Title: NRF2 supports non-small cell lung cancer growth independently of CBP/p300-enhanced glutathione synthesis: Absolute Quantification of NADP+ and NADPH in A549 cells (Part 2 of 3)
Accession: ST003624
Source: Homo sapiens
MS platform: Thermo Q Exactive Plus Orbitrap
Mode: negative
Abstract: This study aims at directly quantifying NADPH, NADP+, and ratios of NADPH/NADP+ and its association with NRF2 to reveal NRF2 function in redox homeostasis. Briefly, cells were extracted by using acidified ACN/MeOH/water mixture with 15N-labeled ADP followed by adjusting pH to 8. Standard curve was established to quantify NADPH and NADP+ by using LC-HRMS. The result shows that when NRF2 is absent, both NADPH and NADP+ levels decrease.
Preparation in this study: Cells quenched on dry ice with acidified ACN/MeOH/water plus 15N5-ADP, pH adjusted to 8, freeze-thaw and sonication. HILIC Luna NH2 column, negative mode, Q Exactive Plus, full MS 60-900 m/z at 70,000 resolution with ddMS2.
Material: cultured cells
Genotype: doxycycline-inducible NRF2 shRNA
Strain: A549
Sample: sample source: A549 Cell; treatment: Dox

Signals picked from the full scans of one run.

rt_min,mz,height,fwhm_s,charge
1.85,224.993,2.4e5,37,-
1.85,204.991,1.9e5,19,-
1.85,614.986,1.5e5,13,-
1.85,73.030,5.0e5,13,-
1.85,301.011,1.4e5,19,-
1.86,285.994,1.5e5,17,-
1.86,176.989,7.2e4,32,-
1.86,360.977,1.3e6,17,-
1.86,217.012,6.7e5,35,-
1.86,76.970,3.3e5,2,-
1.86,222.000,1.8e5,31,-
1.86,302.999,1.7e5,19,-
1.86,376.999,1.2e5,13,-
1.86,554.973,7.3e4,10,-
1.86,486.974,7.1e4,17,-
1.87,175.996,4.2e5,37,-
1.87,414.985,2.1e5,11,1
1.87,219.999,1.6e5,34,-
1.87,78.919,6.7e4,6,-
1.88,141.012,4.4e5,4,-
1.88,126.906,8.3e4,33,-
1.88,206.980,2.9e5,23,-
1.88,382.013,1.8e5,17,-
1.88,346.961,1.2e5,10,-
1.89,160.977,5.9e5,29,1
1.89,143.021,5.6e5,104,-
1.89,217.020,2.0e5,23,-
1.90,94.981,9.1e5,2,-
1.90,155.002,2.3e5,8,-
1.91,175.043,1.2e6,3,-
1.91,178.986,2.3e5,24,-
1.91,332.982,2.3e5,15,-
1.91,76.970,3.1e5,3,-
1.91,496.988,1.4e5,15,-
1.92,141.012,5.1e5,8,-
1.92,172.081,3.1e5,16,-
1.92,155.002,2.4e5,2,-
1.92,199.988,1.6e5,19,-
1.92,192.959,9.3e4,16,-
1.92,68.014,8.3e4,14,-
1.92,518.966,6.6e4,5,-
1.92,65.015,1.8e6,3,-
1.92,456.996,1.4e6,15,1
1.92,135.971,9.0e5,8,1
1.92,203.991,7.2e5,31,-
1.92,99.007,4.1e5,25,-
1.92,463.013,3.8e5,21,-
1.92,538.999,3.5e5,16,1
1.92,442.980,3.4e5,15,-
1.92,378.986,2.9e5,15,-
1.92,532.982,2.7e5,12,-
1.92,235.182,2.0e5,87,-
1.92,270.926,1.6e5,94,-
1.92,270.975,1.5e5,18,-
1.92,524.983,1.2e5,10,-
1.92,176.997,1.1e5,23,-
1.92,202.979,1.0e5,8,-
1.92,638.947,8.2e4,2,-
1.92,644.963,7.0e4,4,-
1.93,132.982,1.6e6,10,-
1.93,448.998,1.4e5,16,-
1.93,61.021,9.4e4,3,-
1.93,204.983,8.5e4,19,-
1.93,157.054,8.3e4,6,-
1.94,94.981,9.3e5,5,-
1.94,90.972,1.8e5,33,-
1.95,65.015,1.5e6,5,-
1.95,217.014,7.0e5,37,1
1.95,216.995,6.9e5,22,-
1.95,361.981,1.3e5,14,-
1.95,621.003,1.3e5,16,-
1.95,202.979,8.7e4,9,-
1.95,202.979,8.2e4,12,-
1.95,76.970,3.0e5,2,-
1.95,172.082,2.8e5,6,-
1.97,84.951,9.7e5,11,-
1.97,217.024,9.6e4,24,-
1.99,76.970,3.3e5,2,-
2.01,121.030,2.2e5,95,-
2.01,304.061,1.2e5,14,-
2.02,84.951,9.0e5,3,-
2.02,76.970,3.3e5,2,-
2.03,94.981,1.0e6,3,-
2.04,360.017,7.5e4,10,-
2.04,216.979,7.2e4,10,-
2.04,175.043,1.4e6,8,-
2.05,61.021,9.5e4,17,-
2.06,65.015,1.3e6,6,-
2.06,155.947,8.8e5,26,-
2.06,136.937,3.4e5,31,-
2.06,359.015,3.1e5,32,-
2.06,132.982,1.3e6,7,-
2.06,141.012,4.5e5,16,-
2.06,187.010,3.8e5,32,-
2.06,289.116,1.4e5,9,-
2.06,271.105,7.0e4,8,-
2.06,441.018,6.9e4,12,-
2.07,84.951,9.0e5,2,-
2.07,76.970,4.1e5,3,-
2.07,78.959,8.6e5,2,-
2.08,94.981,1.1e6,2,-
2.08,83.025,3.1e5,26,-
2.08,172.081,2.6e5,6,-
2.08,445.054,9.6e4,3,-
2.09,387.118,1.4e5,3,-
2.09,247.041,8.7e4,16,-
2.10,94.981,1.4e6,4,-
2.10,76.970,4.6e5,2,-
2.10,179.056,2.1e5,12,-
2.10,504.055,1.5e5,8,-
2.10,406.086,1.2e5,6,-
2.10,293.177,9.6e4,16,-
2.10,340.057,8.1e4,5,-
2.10,178.973,7.9e4,6,-
2.10,386.054,6.9e4,5,-
2.10,537.344,6.8e4,11,-
2.11,324.083,6.3e5,6,1
2.11,400.069,3.8e5,6,1
2.11,271.086,3.3e5,68,-
2.11,422.051,2.3e5,7,1
2.11,122.986,2.0e5,6,-
2.11,344.033,1.9e5,13,-
2.11,497.313,1.5e5,53,-
2.11,428.068,9.9e4,5,-
2.11,158.046,9.5e4,20,-
2.11,580.041,9.5e4,6,-
2.11,419.282,9.2e4,14,-
2.11,280.974,8.2e4,7,-
2.11,523.329,7.2e4,12,-
2.11,310.067,1.2e5,5,-
2.11,176.043,1.1e5,30,-
2.11,362.978,7.9e4,5,-
2.11,489.143,7.7e4,5,-
2.11,425.147,7.2e4,3,-
2.12,84.951,1.0e6,3,-
2.12,225.065,2.1e5,6,-
2.13,202.027,3.6e5,30,1
2.13,73.030,5.1e5,6,-
2.13,203.023,4.8e5,31,-
2.13,189.008,7.8e4,20,-
2.13,482.073,7.7e4,5,-
2.13,408.036,6.7e4,6,-
2.14,195.051,3.0e5,10,-
2.14,433.297,1.4e5,13,-
2.14,128.036,1.2e5,7,-
2.14,498.038,1.1e5,6,-
2.15,511.329,3.1e5,44,1
2.15,283.029,2.5e5,31,-
2.15,285.101,2.2e5,94,-
2.15,486.049,2.0e5,14,-
2.15,207.070,1.7e5,63,-
2.15,160.008,8.1e4,14,-
2.15,586.058,7.4e4,5,-
2.15,272.089,1.2e6,13,1
2.15,404.045,7.5e5,14,1
2.15,350.041,2.2e5,12,-
2.15,410.062,1.1e5,9,-
2.15,210.089,1.0e5,13,-
2.15,228.099,7.9e4,12,-
2.15,216.980,7.8e4,7,-
2.16,202.979,6.7e4,4,-
2.16,68.996,1.9e5,103,-
2.16,128.036,1.2e5,2,-
2.16,157.036,1.0e5,21,-
2.17,65.015,1.3e6,7,-
2.17,236.992,1.9e5,27,-
2.17,94.981,1.1e6,1,-
2.17,288.066,2.0e5,13,1
2.18,254.079,1.9e5,12,-
2.19,135.972,6.1e5,2,-
2.19,309.076,1.0e5,11,-
2.20,175.043,1.8e6,4,-
2.20,193.054,1.6e5,66,-
2.20,274.087,8.0e4,18,-
2.21,94.981,1.2e6,4,-
2.21,210.932,1.6e5,71,-
2.21,84.952,1.0e6,6,-
2.22,318.077,2.2e5,17,-
2.23,132.982,1.1e6,11,-
2.23,155.947,1.0e6,11,-
2.23,141.012,4.1e5,14,-
2.23,241.060,4.0e5,5,1
2.23,263.042,1.2e5,5,-
2.24,141.026,6.6e4,5,-
2.25,65.015,9.3e5,1,-
2.26,112.986,2.9e5,16,-
2.26,172.082,1.9e5,3,-
2.26,94.981,9.9e5,2,-
2.27,175.043,1.6e6,1,-
2.27,155.947,1.1e6,4,-
2.27,84.952,7.4e5,4,-
2.28,65.015,1.1e6,2,-
2.28,76.970,3.8e5,3,-
2.28,184.010,9.2e4,21,-
2.30,116.929,9.9e4,53,-
2.31,175.043,1.5e6,3,-
2.31,94.981,9.7e5,2,-
2.31,172.081,2.2e5,11,-
2.32,155.947,1.0e6,1,-
2.32,76.970,3.3e5,2,-
